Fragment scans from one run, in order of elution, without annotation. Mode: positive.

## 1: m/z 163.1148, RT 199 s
93.0395 <13%> | 102.9732 <19%> | 105.0343 <26%> | 127.0368 <14%> | 134.9734 <30%> | 136.0898 <20%> | 137.0537 <83%> | 142.0601 <23%> | 144.0023 <13%> | 146.0100 <16%> | 148.0452 <22%> | 149.0634 <73%> | 150.0377 <20%> | 151.0645 <83%> | 158.0123 <17%> | 159.0091 <31%> | 160.0737 <100%>

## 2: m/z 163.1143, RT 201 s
105.0331 <13%> | 109.9475 <14%> | 116.9669 <10%> | 123.1179 <11%> | 128.0914 <8%> | 137.0184 <10%> | 137.0558 <93%> | 140.0609 <11%> | 143.0878 <10%> | 149.0343 <12%> | 149.0640 <24%> | 150.0639 <27%> | 151.0629 <44%> | 152.0617 <13%> | 153.0228 <12%> | 160.0701 <100%> | 161.0689 <18%> | 163.1113 <57%>

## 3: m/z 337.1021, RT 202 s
85.1030 <12%> | 111.0422 <12%> | 123.0800 <12%> | 131.0872 <13%> | 141.0869 <14%> | 175.1137 <13%> | 193.0006 <15%> | 193.0765 <16%> | 202.9698 <14%> | 221.1000 <14%> | 225.1475 <13%> | 226.2329 <13%> | 227.0236 <15%> | 235.0845 <29%> | 246.1831 <13%> | 247.0164 <14%> | 255.1464 <16%> | 263.1320 <13%> | 264.7918 <18%> | 283.3299 <19%> | 293.1149 <16%> | 319.2801 <17%> | 321.1748 <14%> | 335.0756 <14%> | 335.1527 <20%> | 335.1826 <14%> | 335.2216 <44%> | 337.1064 <100%>

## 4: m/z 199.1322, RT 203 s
86.0714 <14%> | 91.0390 <11%> | 93.0772 <10%> | 99.0796 <13%> | 127.0318 <10%> | 130.0127 <10%> | 137.0125 <9%> | 139.0133 <10%> | 139.0785 <10%> | 147.0511 <8%> | 150.0623 <9%> | 151.0208 <12%> | 153.1265 <16%> | 156.0623 <13%> | 157.1230 <12%> | 158.9614 <10%> | 161.0102 <10%> | 165.0937 <16%> | 166.0246 <10%> | 167.0433 <9%> | 170.0595 <11%> | 174.9967 <13%> | 175.0332 <9%> | 181.0960 <8%> | 181.1227 <13%> | 184.0733 <10%> | 191.0815 <11%> | 199.1310 <100%>

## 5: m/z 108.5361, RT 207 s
86.9521 <46%> | 90.9012 <23%> | 105.0135 <56%> | 105.0659 <100%>

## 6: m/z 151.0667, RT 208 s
81.0725 <25%> | 92.0080 <53%> | 101.0052 <56%> | 106.0396 <29%> | 108.9017 <46%> | 114.0909 <24%> | 128.0266 <25%> | 132.0127 <50%> | 137.0065 <35%> | 137.0565 <100%> | 145.0455 <43%> | 149.0636 <44%>

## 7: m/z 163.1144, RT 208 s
75.0224 <30%> | 77.0352 <9%> | 79.0221 <13%> | 86.0046 <11%> | 93.0386 <7%> | 97.0270 <10%> | 98.0146 <14%> | 118.0233 <13%> | 128.0498 <12%> | 128.1489 <10%> | 129.0481 <14%> | 137.0554 <13%> | 138.1717 <14%> | 144.0612 <5%> | 145.1050 <14%> | 149.0630 <69%> | 151.0662 <22%> | 151.0803 <19%> | 159.0141 <9%> | 160.0715 <100%> | 163.1160 <66%>

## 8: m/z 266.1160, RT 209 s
119.0861 <22%> | 124.9867 <23%> | 125.0219 <26%> | 138.0963 <23%> | 140.9944 <19%> | 151.0549 <22%> | 167.0350 <17%> | 173.9980 <17%> | 175.0028 <32%> | 179.0973 <17%> | 181.0469 <35%> | 193.0993 <34%> | 198.0508 <18%> | 201.0853 <18%> | 201.0999 <16%> | 205.0933 <24%> | 206.0994 <16%> | 213.0295 <19%> | 221.1374 <28%> | 229.9951 <19%> | 239.0516 <19%> | 242.0933 <20%> | 243.1018 <29%> | 245.1046 <21%> | 247.1591 <17%> | 254.9746 <20%> | 262.9621 <16%> | 266.1138 <100%>

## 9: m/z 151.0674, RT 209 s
89.0606 <88%> | 95.0090 <62%> | 105.0687 <60%> | 107.0814 <57%> | 109.0172 <75%> | 116.0358 <65%> | 122.0167 <100%> | 123.0134 <40%> | 128.0492 <100%> | 131.9670 <40%> | 132.0046 <75%> | 141.0568 <95%> | 148.0069 <47%> | 149.0631 <85%>

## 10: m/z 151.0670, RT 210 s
82.9478 <23%> | 102.0154 <22%> | 103.0493 <26%> | 107.0084 <26%> | 107.0228 <45%> | 107.0845 <25%> | 110.9933 <33%> | 128.0511 <31%> | 132.0972 <28%> | 133.0872 <24%> | 135.0968 <22%> | 137.0574 <47%> | 139.0336 <49%> | 144.9841 <38%> | 149.0660 <100%> | 151.0653 <85%>

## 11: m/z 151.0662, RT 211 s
97.0138 <13%> | 110.0290 <16%> | 113.0142 <14%> | 116.9665 <13%> | 123.1155 <11%> | 124.0837 <12%> | 128.1615 <20%> | 129.0604 <21%> | 132.1042 <21%> | 133.0860 <10%> | 137.0529 <55%> | 140.0588 <38%> | 146.0376 <21%> | 147.0271 <18%> | 149.0681 <80%> | 151.0652 <100%>

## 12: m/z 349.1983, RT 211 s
80.9520 <10%> | 83.0813 <14%> | 99.0432 <11%> | 167.0681 <28%> | 185.0392 <13%> | 185.0984 <64%> | 186.0983 <21%> | 199.0783 <12%> | 215.0025 <13%> | 215.1300 <13%> | 218.0313 <11%> | 223.1224 <16%> | 239.1222 <11%> | 247.0879 <12%> | 267.1501 <13%> | 271.0806 <11%> | 276.1089 <12%> | 286.1536 <10%> | 293.1617 <11%> | 307.2169 <20%> | 312.0019 <12%> | 315.1212 <10%> | 331.1763 <13%> | 332.1934 <12%> | 339.1997 <12%> | 347.0767 <12%> | 347.1867 <45%> | 349.1972 <100%>

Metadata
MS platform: maXis
Sample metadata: run type: blank
Data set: CalTech murine model autism study
